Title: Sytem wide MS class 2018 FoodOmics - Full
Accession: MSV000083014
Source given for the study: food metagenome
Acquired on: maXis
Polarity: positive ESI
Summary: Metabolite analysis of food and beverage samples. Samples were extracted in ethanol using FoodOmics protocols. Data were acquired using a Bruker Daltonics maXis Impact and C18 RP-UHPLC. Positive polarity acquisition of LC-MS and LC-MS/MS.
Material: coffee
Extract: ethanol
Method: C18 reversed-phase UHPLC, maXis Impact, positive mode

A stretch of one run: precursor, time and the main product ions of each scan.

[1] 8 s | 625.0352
	Mz 623.0323 Int 17
	Mz 622.0290 Int 100
	Mz 558.0151 Int 4
	Mz 540.0047 Int 11
	Mz 477.9893 Int 5

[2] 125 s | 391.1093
	Mz 287.0636 Int 4
	Mz 273.0327 Int 5
	Mz 269.0557 Int 3
	Mz 255.0173 Int 6
	Mz 237.0123 Int 4
	Mz 218.9967 Int 5
	Mz 213.0038 Int 6
	Mz 196.0917 Int 11
	Mz 195.0879 Int 100
	Mz 163.0389 Int 29
	Mz 143.0000 Int 6
	Mz 138.0659 Int 18
	Mz 135.0426 Int 8
	Mz 124.9932 Int 8

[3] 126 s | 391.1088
	Mz 337.0840 Int 3
	Mz 287.0673 Int 6
	Mz 273.0285 Int 9
	Mz 269.0573 Int 6
	Mz 237.0065 Int 4
	Mz 196.0899 Int 10
	Mz 195.0875 Int 100
	Mz 164.0441 Int 3
	Mz 163.0382 Int 39
	Mz 161.0105 Int 4
	Mz 145.0265 Int 8
	Mz 142.9996 Int 5
	Mz 138.0657 Int 24
	Mz 135.0408 Int 7
	Mz 124.9892 Int 5
	Mz 117.0312 Int 3

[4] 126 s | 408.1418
	Mz 320.1066 Int 53
	Mz 311.1106 Int 6
	Mz 287.0671 Int 9
	Mz 273.0520 Int 7
	Mz 269.0581 Int 6
	Mz 251.0446 Int 5
	Mz 243.0769 Int 6
	Mz 241.0764 Int 100
	Mz 237.0256 Int 5
	Mz 235.0800 Int 6
	Mz 232.0720 Int 83
	Mz 223.0673 Int 19
	Mz 218.0682 Int 6
	Mz 217.0689 Int 71
	Mz 214.0593 Int 7
	Mz 210.0783 Int 6
	Mz 204.0622 Int 26
	Mz 195.0865 Int 23
	Mz 195.0580 Int 8
	Mz 194.0792 Int 17
	Mz 175.0484 Int 18
	Mz 166.0449 Int 25
	Mz 153.0442 Int 17
	Mz 144.0384 Int 10
	Mz 138.0623 Int 5
	Mz 126.0240 Int 10
	Mz 122.0408 Int 6

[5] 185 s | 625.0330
	Mz 623.0318 Int 18
	Mz 622.0291 Int 100
	Mz 558.0177 Int 4
	Mz 540.0063 Int 12
	Mz 477.9892 Int 4

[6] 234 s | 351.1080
	Mz 178.0581 Int 7
	Mz 177.0551 Int 100
	Mz 149.0582 Int 9
	Mz 146.0295 Int 8
	Mz 145.0276 Int 78
	Mz 117.0320 Int 17

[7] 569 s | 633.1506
	Mz 633.1490 Int 100
	Mz 357.0627 Int 2

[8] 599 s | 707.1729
	Mz 707.1669 Int 100

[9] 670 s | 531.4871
	Mz 531.4877 Int 100
	Mz 368.9550 Int 7
	Mz 235.9580 Int 5
	Mz 226.9494 Int 7
	Mz 195.9699 Int 14
	Mz 158.9634 Int 12
	Mz 90.9774 Int 20

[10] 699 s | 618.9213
	Mz 558.0153 Int 48
	Mz 540.0050 Int 100
	Mz 477.9882 Int 27
	Mz 475.9902 Int 26
	Mz 455.9875 Int 33
	Mz 415.9731 Int 23
	Mz 393.9729 Int 39
	Mz 386.9577 Int 18
	Mz 351.9609 Int 22
	Mz 226.9495 Int 18
	Mz 195.9691 Int 18
	Mz 184.8894 Int 18
	Mz 158.9618 Int 20
	Mz 87.9763 Int 21

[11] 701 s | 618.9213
	Mz 558.0206 Int 46
	Mz 540.0023 Int 100
	Mz 477.9926 Int 34
	Mz 475.9928 Int 25
	Mz 415.9711 Int 14
	Mz 413.9803 Int 18
	Mz 368.9510 Int 16
	Mz 329.9540 Int 14
	Mz 173.9877 Int 14
	Mz 158.9639 Int 23

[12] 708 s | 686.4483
	Mz 686.4479 Int 100
	Mz 684.4459 Int 5
	Mz 670.7820 Int 5
	Mz 476.9374 Int 5
	Mz 436.9427 Int 8
	Mz 408.9431 Int 5
	Mz 386.9671 Int 6
	Mz 368.9566 Int 9
	Mz 317.8766 Int 7
	Mz 295.8981 Int 14
	Mz 263.9577 Int 6
	Mz 237.9826 Int 6
	Mz 195.9687 Int 4
